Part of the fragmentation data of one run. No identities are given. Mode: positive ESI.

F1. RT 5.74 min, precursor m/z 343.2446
(95.0847, 142)  (106.0420, 97)  (127.0706, 113)
(156.9322, 99)  (174.9724, 109)  (176.8761, 128)
(196.1039, 109)  (211.1474, 97)  (227.0583, 91)
(229.1600, 101)  (240.2266, 144)  (255.2145, 101)
(255.2327, 156)  (302.1454, 105)  (324.1855, 138)
(341.1288, 103)  (341.2560, 130)  (343.2456, 1000)

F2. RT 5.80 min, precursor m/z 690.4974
(127.1447, 149)  (171.1714, 199)  (177.1116, 193)
(215.2111, 238)  (236.1005, 190)  (241.9213, 196)
(249.1762, 164)  (424.3900, 173)  (439.2946, 155)
(520.2933, 167)  (586.7717, 155)  (625.3959, 176)
(642.3525, 170)  (650.9312, 155)  (673.4761, 193)
(673.9858, 152)  (674.4866, 205)  (690.4985, 1000)

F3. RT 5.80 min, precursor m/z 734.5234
(89.0548, 178)  (117.0886, 243)  (127.1514, 151)
(133.0830, 178)  (171.1809, 194)  (177.1090, 225)
(178.1078, 154)  (354.2494, 163)  (373.8423, 160)
(411.0798, 166)  (442.8015, 191)  (494.2990, 154)
(585.3568, 160)  (609.2890, 154)  (677.0601, 172)
(718.5679, 166)  (732.5383, 154)  (734.5328, 1000)

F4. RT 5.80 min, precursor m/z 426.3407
(101.0583, 457)  (133.0825, 395)  (171.1778, 434)
(178.1131, 395)  (187.1119, 380)  (190.9547, 411)
(200.0152, 481)  (211.1158, 542)  (232.9192, 542)
(257.0321, 380)  (259.2295, 403)  (320.3032, 465)
(327.2858, 520)  (384.1559, 395)  (393.2960, 473)
(401.1686, 411)  (409.3158, 1000)  (410.3246, 457)

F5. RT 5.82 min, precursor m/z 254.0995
(81.0704, 230)  (105.0657, 226)  (114.9549, 265)
(115.0721, 187)  (167.1622, 206)  (171.9171, 323)
(172.0966, 506)  (173.0973, 167)  (174.2080, 152)
(186.1287, 136)  (193.0011, 226)  (199.0323, 105)
(200.0010, 70)  (212.9684, 152)  (238.1606, 257)
(239.1494, 234)  (254.0986, 1000)

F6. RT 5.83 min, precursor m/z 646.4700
(161.1167, 415)  (214.1391, 361)  (214.9658, 422)
(215.1994, 408)  (220.1826, 463)  (251.1129, 395)
(324.1678, 476)  (343.2421, 428)  (385.1616, 354)
(385.2670, 347)  (408.8979, 428)  (429.2484, 340)
(430.2375, 381)  (515.2538, 347)  (524.2682, 320)
(580.7100, 415)  (643.6376, 333)  (646.4753, 1000)

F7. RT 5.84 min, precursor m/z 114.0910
(97.0632, 131)  (114.0911, 1000)

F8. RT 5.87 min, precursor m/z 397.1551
(114.0868, 232)  (139.1172, 252)  (205.1959, 224)
(229.1400, 308)  (230.1481, 288)  (247.1574, 296)
(273.1714, 528)  (291.1820, 380)  (299.1934, 352)
(315.1859, 332)  (317.1959, 516)  (317.2539, 288)
(328.1671, 244)  (379.1487, 400)  (379.2385, 288)
(379.3129, 340)  (380.1488, 220)  (397.1581, 1000)

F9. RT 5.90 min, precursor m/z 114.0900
(80.7770, 173)  (102.5058, 217)  (103.0076, 165)
(114.0901, 1000)

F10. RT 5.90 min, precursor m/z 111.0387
(88.0198, 740)  (91.0298, 870)  (99.0119, 663)
(101.9932, 1000)  (105.9928, 675)  (109.0165, 701)

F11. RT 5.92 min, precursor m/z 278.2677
(107.0712, 796)  (149.0302, 65)  (157.0492, 528)
(198.0910, 333)  (199.2145, 602)  (203.0856, 1000)
(204.0443, 407)  (205.1191, 426)  (219.1719, 621)
(221.0950, 537)  (221.1156, 444)  (233.1314, 417)
(237.9151, 241)  (238.9096, 398)  (242.2211, 389)
(261.2400, 472)  (263.0586, 509)  (273.1356, 324)

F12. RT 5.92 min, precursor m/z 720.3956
(134.1056, 228)  (269.1942, 186)  (274.1748, 190)
(281.2143, 200)  (283.2192, 1000)  (283.2615, 221)
(283.3452, 272)  (284.2224, 345)  (363.1797, 476)
(397.1480, 203)  (437.0928, 200)  (473.1988, 228)
(551.9952, 214)  (621.4037, 321)  (622.4308, 210)
(623.3903, 228)  (639.3924, 283)  (647.3395, 190)

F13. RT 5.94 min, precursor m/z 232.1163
(119.0663, 390)  (133.0625, 305)  (146.9963, 331)
(153.9605, 357)  (172.0958, 1000)  (173.1006, 520)
(191.9228, 286)  (198.0854, 455)  (203.0375, 195)
(217.1020, 260)  (219.8700, 214)  (230.2508, 84)

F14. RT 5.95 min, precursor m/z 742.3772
(132.9960, 271)  (193.1475, 242)  (227.1979, 300)
(237.1339, 256)  (288.8733, 266)  (289.0929, 280)
(305.2634, 319)  (317.0842, 242)  (384.0466, 275)
(385.1594, 1000)  (386.1688, 309)  (419.1355, 343)
(440.2365, 295)  (506.7784, 304)  (573.2941, 261)
(597.3063, 251)  (689.4424, 256)  (696.7643, 271)

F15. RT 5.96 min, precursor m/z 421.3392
(126.0536, 1000)  (187.1118, 378)  (229.1482, 273)
(245.1134, 279)  (275.0150, 331)  (296.2931, 483)
(296.3195, 337)  (297.2964, 273)  (317.1906, 302)
(318.2727, 744)  (320.2770, 314)  (335.1510, 279)
(346.2321, 302)  (363.3378, 988)  (366.1715, 337)
(397.1650, 285)  (398.1482, 279)  (407.1995, 296)

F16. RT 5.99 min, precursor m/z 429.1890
(133.0832, 167)  (137.0593, 82)  (142.9375, 73)
(151.0954, 108)  (177.1090, 81)  (193.0841, 70)
(195.0587, 135)  (195.1209, 218)  (266.1081, 88)
(294.2775, 82)  (325.2391, 71)  (347.2390, 77)
(349.2304, 231)  (350.2971, 71)  (351.3525, 70)
(405.1482, 70)  (407.2116, 71)  (429.1887, 1000)

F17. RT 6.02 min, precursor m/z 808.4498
(296.2939, 54)  (299.1846, 78)  (305.2657, 96)
(305.3017, 54)  (306.2644, 93)  (313.1355, 51)
(322.3032, 49)  (327.2498, 1000)  (328.2532, 198)
(403.2656, 52)  (403.3055, 53)  (407.2031, 597)
(408.2088, 193)  (409.1946, 100)  (423.1605, 114)
(423.8454, 56)  (424.2343, 74)  (429.1839, 288)

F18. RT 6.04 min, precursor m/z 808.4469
(238.9067, 121)  (296.3066, 177)  (305.2709, 143)
(317.3145, 137)  (327.2480, 989)  (328.2509, 309)
(387.2362, 141)  (407.2054, 1000)  (407.8816, 168)
(408.2113, 208)  (425.3037, 117)  (429.1903, 324)
(430.1964, 181)  (473.2065, 110)  (476.2007, 121)
(517.2324, 117)  (707.3994, 126)  (727.4178, 119)

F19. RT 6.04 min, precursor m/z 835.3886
(163.0600, 99)  (328.2682, 143)  (371.2713, 93)
(407.2074, 101)  (429.1866, 1000)  (430.1933, 344)
(431.1958, 108)  (473.2159, 106)  (474.2076, 202)
(475.2901, 97)  (504.7310, 99)  (551.0198, 93)
(675.9844, 93)  (681.1837, 99)  (751.7197, 105)
(770.6359, 125)  (784.3105, 112)  (835.3937, 506)

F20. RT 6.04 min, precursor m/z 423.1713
(227.1304, 173)  (229.1461, 269)  (245.1227, 163)
(247.1529, 134)  (248.1668, 149)  (287.0786, 127)
(291.1653, 134)  (307.2634, 141)  (317.2025, 168)
(327.2485, 1000)  (328.2505, 132)  (342.2081, 120)
(343.2271, 189)  (361.2286, 153)  (361.2618, 120)
(405.1681, 127)  (407.2063, 312)  (423.1724, 772)

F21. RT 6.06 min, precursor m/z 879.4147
(215.1004, 105)  (275.9027, 97)  (283.2217, 91)
(353.2624, 118)  (371.2850, 177)  (372.2682, 110)
(423.1747, 93)  (429.1890, 375)  (430.1982, 169)
(450.3170, 112)  (452.3146, 118)  (471.1864, 114)
(473.2175, 1000)  (474.2214, 264)  (482.1366, 114)
(803.3711, 99)  (859.5217, 124)  (879.4138, 384)

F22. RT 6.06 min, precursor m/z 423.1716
(209.1305, 282)  (227.1934, 401)  (230.1545, 254)
(267.9794, 350)  (327.2527, 1000)  (327.3003, 282)
(328.2575, 441)  (330.2633, 288)  (330.2994, 282)
(335.2021, 316)  (342.2635, 390)  (353.6660, 373)
(361.2324, 333)  (384.6588, 345)  (386.2708, 266)
(407.2022, 497)  (407.2397, 339)  (419.0708, 266)

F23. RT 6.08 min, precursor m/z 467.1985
(164.0311, 116)  (194.2044, 137)  (209.1197, 111)
(211.1327, 185)  (212.1367, 113)  (229.1455, 168)
(245.1383, 181)  (247.1570, 198)  (270.1771, 116)
(273.1752, 174)  (317.2020, 195)  (347.3129, 120)
(362.2032, 134)  (371.2689, 277)  (387.2446, 389)
(388.2482, 183)  (405.2473, 324)  (467.1952, 1000)

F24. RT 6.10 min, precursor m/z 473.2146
(89.0548, 46)  (130.8702, 57)  (133.0849, 111)
(153.1231, 54)  (156.9896, 62)  (170.2116, 77)
(188.1003, 60)  (239.1458, 63)  (259.1751, 54)
(292.9354, 49)  (353.2599, 72)  (393.2603, 74)
(393.3227, 181)  (394.3199, 99)  (463.1685, 51)
(465.3015, 70)  (467.1887, 56)  (473.2149, 1000)

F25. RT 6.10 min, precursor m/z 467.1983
(127.0080, 190)  (157.1067, 164)  (203.0603, 174)
(211.1332, 143)  (227.1369, 153)  (228.2043, 153)
(229.1437, 146)  (247.1512, 169)  (273.1652, 190)
(291.1804, 146)  (335.1984, 164)  (361.2229, 364)
(371.2773, 148)  (387.2474, 223)  (388.2448, 210)
(405.2475, 229)  (465.1676, 210)  (467.1985, 1000)

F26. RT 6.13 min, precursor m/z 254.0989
(87.0424, 337)  (97.9920, 309)  (118.0901, 381)
(142.1468, 204)  (150.1391, 232)  (155.1445, 293)
(172.0943, 1000)  (175.1489, 232)  (179.0510, 298)
(219.2076, 215)  (237.1373, 381)  (237.1709, 354)
(237.2230, 520)  (238.2253, 348)  (239.1436, 160)
(240.8374, 122)  (254.1004, 646)

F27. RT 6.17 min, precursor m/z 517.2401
(89.0604, 55)  (99.1148, 76)  (133.0877, 54)
(133.1175, 55)  (142.9408, 76)  (199.2050, 52)
(283.1714, 60)  (292.2994, 52)  (305.2149, 55)
(349.2366, 71)  (363.1156, 55)  (397.2892, 114)
(437.2842, 71)  (437.3466, 138)  (438.0828, 56)
(438.3625, 61)  (443.0398, 58)  (517.2402, 1000)

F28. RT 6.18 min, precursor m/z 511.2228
(147.1651, 229)  (177.1195, 212)  (186.9242, 156)
(200.0461, 139)  (226.1069, 161)  (227.2002, 298)
(229.1451, 141)  (245.1383, 190)  (255.1677, 137)
(305.1732, 163)  (314.2939, 141)  (317.2153, 207)
(361.2050, 156)  (405.2504, 300)  (415.3186, 161)
(431.2609, 237)  (431.3268, 171)  (511.2243, 1000)

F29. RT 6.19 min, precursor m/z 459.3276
(95.0837, 124)  (181.0863, 99)  (219.1044, 146)
(221.1721, 121)  (239.0759, 126)  (240.8897, 146)
(263.0911, 144)  (264.0916, 177)  (317.3004, 106)
(331.0549, 115)  (346.2173, 202)  (368.0685, 112)
(387.1136, 119)  (411.2371, 103)  (423.2115, 130)
(432.9925, 101)  (443.1782, 191)  (459.3274, 1000)

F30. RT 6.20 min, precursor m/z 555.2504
(94.0764, 183)  (184.1003, 165)  (211.1390, 150)
(214.1160, 163)  (220.0412, 158)  (227.1982, 258)
(233.0694, 295)  (299.1881, 160)  (303.1555, 158)
(337.1010, 204)  (348.8412, 163)  (388.2581, 150)
(415.3067, 313)  (427.1097, 152)  (475.2990, 419)
(476.2918, 158)  (539.3810, 233)  (555.2505, 1000)

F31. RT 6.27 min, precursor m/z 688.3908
(591.4061, 1000)  (592.4094, 276)  (593.4105, 57)

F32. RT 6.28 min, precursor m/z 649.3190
(133.0823, 29)  (177.1124, 43)  (257.0927, 26)
(265.1644, 28)  (266.2184, 31)  (339.1524, 43)
(375.2158, 28)  (397.2761, 28)  (529.3643, 118)
(530.3817, 38)  (547.3828, 29)  (549.3842, 55)
(561.2541, 27)  (563.1065, 28)  (569.3664, 51)
(569.4254, 68)  (570.4418, 41)  (649.3199, 1000)

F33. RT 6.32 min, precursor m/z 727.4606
(89.0567, 260)  (133.0826, 950)  (144.0777, 295)
(155.1765, 240)  (187.0194, 233)  (221.1433, 372)
(297.2412, 267)  (349.9669, 252)  (355.2072, 229)
(371.2254, 236)  (397.1412, 240)  (415.2448, 221)
(534.9921, 229)  (614.4600, 357)  (630.4750, 1000)
(631.4801, 283)  (632.4778, 271)  (635.4323, 504)

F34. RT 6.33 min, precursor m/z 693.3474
(142.9393, 232)  (295.2467, 200)  (311.3510, 206)
(321.1790, 203)  (365.1322, 292)  (366.1448, 175)
(377.1975, 178)  (381.1647, 248)  (381.2390, 229)
(393.2653, 178)  (397.1055, 194)  (478.1287, 190)
(505.2983, 171)  (573.3929, 521)  (592.1482, 203)
(592.4072, 194)  (691.4453, 171)  (693.3478, 1000)

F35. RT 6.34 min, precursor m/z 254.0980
(87.0412, 301)  (128.9510, 445)  (153.1304, 336)
(172.0956, 1000)  (172.1936, 82)  (173.0973, 452)
(181.0942, 68)  (186.1016, 356)  (194.0770, 212)
(196.1012, 267)  (211.0956, 158)  (235.2032, 219)
(239.1495, 219)  (244.9298, 253)  (254.0961, 952)

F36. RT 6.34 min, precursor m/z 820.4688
(150.1073, 215)  (177.1089, 195)  (259.1814, 179)
(278.8956, 160)  (375.1463, 153)  (386.2080, 153)
(421.2383, 163)  (443.2114, 166)  (489.0269, 179)
(510.0732, 169)  (599.0909, 195)  (679.2342, 179)
(687.3406, 160)  (723.4904, 1000)  (724.4865, 599)
(725.4855, 248)  (725.5441, 160)  (726.5136, 173)

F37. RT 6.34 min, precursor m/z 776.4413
(142.9393, 144)  (175.1303, 122)  (191.1470, 122)
(237.0207, 129)  (239.1249, 122)  (281.1477, 139)
(293.2007, 112)  (296.2997, 122)  (393.2130, 127)
(421.2342, 134)  (433.1495, 139)  (499.8612, 124)
(640.6303, 120)  (667.1904, 144)  (679.4541, 1000)
(680.4567, 432)  (702.3958, 129)  (772.6791, 115)

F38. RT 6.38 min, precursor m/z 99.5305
(88.0296, 461)  (89.2800, 52)  (97.0287, 1000)
(97.5220, 504)  (99.5268, 530)

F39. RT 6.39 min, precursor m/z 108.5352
(87.0049, 1000)  (89.5037, 619)  (94.7020, 79)
(98.0135, 750)  (98.5078, 763)

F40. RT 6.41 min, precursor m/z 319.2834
(85.1111, 46)  (89.0604, 275)  (99.1128, 397)
(108.0701, 405)  (120.9566, 527)  (125.1397, 351)
(133.0831, 305)  (134.0895, 466)  (151.0943, 458)
(168.1352, 351)  (227.7839, 221)  (238.1176, 344)
(255.2312, 366)  (301.2063, 183)  (305.2669, 305)
(317.1728, 321)  (317.2011, 366)  (319.2804, 1000)

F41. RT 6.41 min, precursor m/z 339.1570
(103.0783, 224)  (133.0946, 172)  (142.9381, 400)
(181.1156, 103)  (213.1454, 83)  (220.1885, 252)
(227.1483, 155)  (279.0550, 90)  (281.3211, 121)
(287.2032, 262)  (295.1271, 190)  (296.2860, 193)
(317.9415, 138)  (324.1034, 152)  (324.3289, 100)
(337.2797, 200)  (339.1568, 1000)

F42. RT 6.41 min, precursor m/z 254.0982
(85.0615, 398)  (87.0439, 406)  (131.0795, 352)
(149.0546, 141)  (157.1290, 312)  (172.1001, 1000)
(173.0999, 812)  (185.0806, 445)  (194.0798, 328)
(196.2070, 406)  (200.0742, 406)  (207.2086, 297)
(211.9398, 375)  (218.1931, 406)  (254.0993, 938)

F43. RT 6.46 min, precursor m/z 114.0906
(97.0535, 221)  (99.0040, 126)  (114.0894, 1000)

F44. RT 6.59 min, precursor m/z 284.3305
(95.0816, 95)  (107.0851, 88)  (126.0977, 100)
(135.1112, 81)  (153.1254, 77)  (165.1583, 84)
(167.1391, 94)  (181.1985, 77)  (195.1696, 84)
(223.2403, 89)  (237.1676, 112)  (242.2923, 91)
(243.1254, 78)  (245.9949, 103)  (248.2449, 84)
(264.0139, 81)  (267.1466, 106)  (284.3286, 1000)

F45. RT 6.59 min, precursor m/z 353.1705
(114.0869, 167)  (124.0258, 199)  (136.9196, 142)
(142.9361, 1000)  (142.9607, 145)  (145.1534, 184)
(177.0956, 170)  (207.0998, 163)  (254.2285, 192)
(259.1653, 160)  (281.9883, 202)  (289.1774, 167)
(291.1245, 160)  (305.8542, 192)  (311.1124, 245)
(333.8783, 202)  (338.1747, 184)  (353.1712, 794)

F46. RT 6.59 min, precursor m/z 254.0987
(78.9932, 184)  (115.9609, 184)  (147.9740, 230)
(171.1360, 240)  (172.0963, 1000)  (173.1025, 198)
(186.1096, 263)  (190.9930, 198)  (194.0825, 83)
(200.8678, 258)  (213.1134, 184)  (242.1779, 235)
(254.1002, 724)

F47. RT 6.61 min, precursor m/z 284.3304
(90.9445, 70)  (97.1005, 68)  (98.9723, 59)
(101.0598, 63)  (123.1131, 61)  (125.0952, 71)
(129.0932, 62)  (153.1269, 82)  (163.1434, 66)
(183.1357, 67)  (199.1725, 68)  (204.1210, 67)
(213.1337, 72)  (215.9494, 91)  (225.1274, 70)
(265.2732, 71)  (266.2538, 63)  (284.3306, 1000)

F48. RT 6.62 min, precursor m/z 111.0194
(88.0036, 1000)  (100.0293, 792)  (100.0849, 250)
(109.0166, 709)

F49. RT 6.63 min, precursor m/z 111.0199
(79.0144, 1000)  (79.0763, 282)  (97.0320, 732)
(98.9605, 620)  (111.0204, 817)

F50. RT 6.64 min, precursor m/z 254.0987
(112.0702, 127)  (152.1676, 134)  (158.0374, 178)
(172.0952, 551)  (173.0947, 127)  (186.1233, 159)
(187.0112, 140)  (187.1145, 143)  (193.9690, 159)
(194.0742, 229)  (195.0420, 169)  (195.9092, 299)
(197.1019, 127)  (209.1102, 236)  (213.9124, 153)
(225.2229, 146)  (239.1511, 134)  (254.1021, 1000)

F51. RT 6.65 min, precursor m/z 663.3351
(121.9557, 52)  (177.1152, 58)  (222.1457, 72)
(268.1647, 65)  (287.1494, 57)  (291.2365, 68)
(310.1280, 50)  (353.1711, 81)  (354.1878, 56)
(372.1797, 54)  (415.2619, 57)  (435.2787, 51)
(543.3818, 143)  (544.1165, 53)  (649.1469, 51)
(654.6845, 60)  (655.4121, 63)  (663.3359, 1000)

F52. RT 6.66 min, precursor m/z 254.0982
(83.0821, 114)  (87.0465, 452)  (121.1054, 295)
(172.0949, 259)  (172.1703, 114)  (172.9850, 247)
(186.1072, 271)  (194.0786, 313)  (195.9177, 446)
(200.0912, 235)  (212.0066, 175)  (214.9110, 181)
(219.2046, 301)  (225.2202, 301)  (237.8756, 349)
(239.1282, 331)  (252.1854, 277)  (254.0998, 1000)

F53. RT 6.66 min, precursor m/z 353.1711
(97.0790, 493)  (107.0867, 493)  (121.0978, 521)
(135.1160, 257)  (142.0093, 271)  (142.9373, 1000)
(142.9799, 264)  (160.9498, 257)  (180.0419, 386)
(216.9207, 307)  (242.8438, 300)  (291.1859, 343)
(311.1374, 521)  (324.3235, 486)  (331.2178, 364)
(335.1840, 414)  (338.3506, 293)  (351.2589, 400)

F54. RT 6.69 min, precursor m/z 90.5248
(79.0197, 554)  (88.0198, 1000)  (88.3041, 364)

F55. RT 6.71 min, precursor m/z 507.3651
(89.0608, 402)  (124.0811, 563)  (133.0864, 1000)
(166.0896, 466)  (210.1089, 385)  (254.1367, 402)
(292.2347, 454)  (295.6874, 402)  (318.1825, 385)
(325.2209, 402)  (399.2753, 609)  (402.9901, 385)
(404.2761, 443)  (406.7463, 431)  (498.8600, 569)
(499.3812, 408)  (501.3353, 632)  (501.8275, 443)

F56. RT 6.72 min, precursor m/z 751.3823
(133.0808, 165)  (148.1022, 171)  (155.1022, 155)
(283.1111, 131)  (321.2466, 128)  (325.2962, 144)
(383.1978, 133)  (408.2670, 163)  (429.1784, 128)
(465.2284, 155)  (478.2112, 128)  (489.5193, 160)
(499.1547, 139)  (595.7769, 168)  (631.4457, 355)
(650.4626, 280)  (672.4894, 144)  (751.3842, 1000)

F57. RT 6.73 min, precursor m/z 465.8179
(85.1026, 527)  (133.0822, 604)  (188.1085, 426)
(232.1341, 461)  (243.1527, 485)  (254.1358, 598)
(301.1341, 420)  (301.1962, 444)  (362.2158, 580)
(362.7256, 503)  (373.2116, 432)  (425.1899, 858)
(455.8365, 586)  (457.3126, 1000)  (457.8033, 621)
(463.2960, 592)  (463.3359, 432)  (464.2963, 479)

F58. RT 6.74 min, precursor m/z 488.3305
(85.1001, 521)  (97.0986, 992)  (169.1920, 545)
(188.1015, 1000)  (232.1280, 611)  (242.7228, 529)
(248.9378, 587)  (316.2262, 669)  (327.2786, 496)
(340.7021, 504)  (346.3024, 512)  (362.2488, 529)
(383.2876, 545)  (395.2234, 521)  (395.7362, 587)
(429.3022, 604)  (458.2487, 496)  (463.5108, 521)

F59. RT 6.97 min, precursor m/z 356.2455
(162.8723, 477)  (197.1411, 593)  (197.2265, 547)
(198.2339, 500)  (213.1427, 582)  (232.1796, 489)
(241.1459, 593)  (241.2293, 651)  (259.2616, 756)
(259.2904, 512)  (260.2714, 744)  (276.2872, 1000)
(306.0318, 582)  (317.1341, 628)  (338.3432, 570)
(340.3644, 593)  (341.3446, 593)  (354.1822, 593)

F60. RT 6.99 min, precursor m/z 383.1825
(86.0952, 299)  (93.0688, 248)  (99.1189, 266)
(104.0698, 262)  (107.0497, 234)  (107.0723, 318)
(127.1493, 243)  (135.1137, 234)  (187.0250, 234)
(213.0441, 224)  (283.1115, 290)  (285.2294, 206)
(337.8645, 229)  (359.2473, 248)  (364.3098, 234)
(367.2644, 243)  (381.3366, 215)  (383.1846, 1000)

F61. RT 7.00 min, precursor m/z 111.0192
(88.0224, 954)  (97.0262, 1000)  (106.0114, 1000)
(109.0167, 606)  (109.0313, 666)

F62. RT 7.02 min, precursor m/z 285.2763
(85.0982, 397)  (89.0567, 390)  (115.0722, 485)
(121.1010, 198)  (135.1136, 191)  (142.1561, 412)
(158.9635, 346)  (159.1340, 331)  (163.1438, 382)
(165.1661, 368)  (169.1550, 287)  (205.1876, 287)
(217.0787, 331)  (231.9372, 243)  (236.0057, 302)
(268.2331, 213)  (271.2238, 287)  (285.2731, 1000)

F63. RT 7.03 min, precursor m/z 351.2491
(83.0186, 207)  (132.1011, 203)  (133.9744, 192)
(240.0818, 234)  (245.0542, 230)  (258.8262, 157)
(268.8683, 77)  (291.1890, 77)  (303.2280, 207)
(313.2867, 260)  (324.8697, 211)  (326.1860, 169)
(331.3042, 138)  (332.3037, 218)  (333.3114, 180)
(334.2925, 215)  (342.8555, 245)  (351.2459, 1000)

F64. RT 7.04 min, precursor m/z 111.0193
(79.0161, 336)  (88.0222, 211)  (96.0124, 453)
(97.0084, 406)  (97.0280, 914)  (99.0139, 492)
(100.0114, 1000)  (100.9400, 172)  (106.0133, 438)
(109.0124, 352)

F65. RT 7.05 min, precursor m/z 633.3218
(117.0897, 90)  (129.0639, 99)  (144.0848, 125)
(195.0582, 113)  (218.8513, 94)  (226.9506, 97)
(233.0647, 90)  (253.1457, 90)  (294.7140, 111)
(398.2155, 123)  (421.2953, 113)  (467.1771, 103)
(484.2293, 115)  (493.0223, 115)  (513.3739, 294)
(514.3834, 117)  (572.2142, 106)  (633.3224, 1000)

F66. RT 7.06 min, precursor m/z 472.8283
(89.0603, 562)  (133.0865, 1000)  (178.1157, 516)
(188.1029, 500)  (199.1161, 492)  (201.1103, 492)
(255.0343, 617)  (255.2344, 516)  (276.1535, 531)
(320.7088, 562)  (362.2087, 570)  (373.2093, 1000)
(373.7126, 555)  (374.2311, 633)  (376.6957, 508)
(377.3249, 516)  (464.3088, 750)  (465.3375, 750)

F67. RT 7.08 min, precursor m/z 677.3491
(187.1525, 69)  (239.0818, 94)  (283.2649, 49)
(287.1459, 71)  (325.2675, 59)  (359.0471, 48)
(378.1594, 48)  (471.3888, 50)  (485.2972, 62)
(557.4055, 92)  (558.3940, 129)  (568.1223, 70)
(597.3919, 50)  (659.4080, 48)  (672.3865, 70)
(675.4623, 47)  (675.5346, 49)  (677.3501, 1000)

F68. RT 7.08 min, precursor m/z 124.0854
(86.9901, 151)  (100.0154, 199)  (104.9496, 237)
(124.0861, 1000)

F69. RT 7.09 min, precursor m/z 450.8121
(89.0585, 762)  (133.0866, 475)  (177.1130, 705)
(247.0905, 517)  (254.1444, 721)  (276.1654, 582)
(283.8507, 467)  (342.9254, 721)  (349.2308, 598)
(351.1951, 517)  (369.3056, 1000)  (370.3104, 451)
(392.0273, 492)  (431.7603, 541)  (432.3181, 582)
(442.3035, 508)  (448.2266, 451)  (449.2052, 484)

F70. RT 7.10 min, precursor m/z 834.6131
(101.0978, 198)  (135.0950, 168)  (161.1161, 310)
(203.9535, 188)  (214.1449, 205)  (265.1586, 191)
(271.2643, 205)  (393.0907, 175)  (397.2094, 214)
(427.2041, 307)  (428.2069, 323)  (545.4015, 208)
(647.1171, 198)  (721.3892, 182)  (813.4028, 172)
(817.5838, 396)  (819.5660, 172)  (834.6202, 1000)

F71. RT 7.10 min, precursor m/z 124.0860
(80.0142, 132)  (124.0869, 1000)

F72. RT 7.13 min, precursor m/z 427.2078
(108.0825, 95)  (111.0916, 86)  (125.1263, 90)
(133.0891, 108)  (142.9369, 119)  (151.0952, 300)
(188.1056, 86)  (197.2497, 82)  (311.2925, 130)
(345.2485, 80)  (347.2534, 80)  (347.3149, 82)
(347.3250, 119)  (364.3248, 90)  (367.2410, 109)
(400.3166, 105)  (418.2984, 102)  (427.2071, 1000)

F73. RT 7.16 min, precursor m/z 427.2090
(120.9850, 56)  (125.0329, 70)  (131.9777, 55)
(142.9395, 121)  (151.0971, 114)  (205.1903, 56)
(231.0568, 58)  (265.1391, 51)  (329.6815, 52)
(337.3124, 52)  (347.3191, 67)  (355.2113, 61)
(362.2862, 52)  (380.2264, 54)  (391.1814, 51)
(416.7416, 84)  (425.2870, 58)  (427.2108, 1000)

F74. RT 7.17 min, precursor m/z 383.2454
(83.0839, 64)  (85.0987, 117)  (89.0579, 196)
(107.0699, 1000)  (113.1292, 74)  (124.9881, 62)
(141.1671, 66)  (157.0992, 61)  (163.1158, 73)
(187.0243, 104)  (200.7609, 77)  (242.2584, 68)
(255.1265, 67)  (303.2757, 82)  (304.2893, 124)
(326.2149, 62)  (381.3148, 100)  (381.3726, 79)

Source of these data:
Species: Homo sapiens
MS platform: maXis
Time: week 0
Material: skin swab, Face
Method: C18 positive ESI, maXis Q-TOF
Treatment: personal products before study
Clinical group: healthy
Study: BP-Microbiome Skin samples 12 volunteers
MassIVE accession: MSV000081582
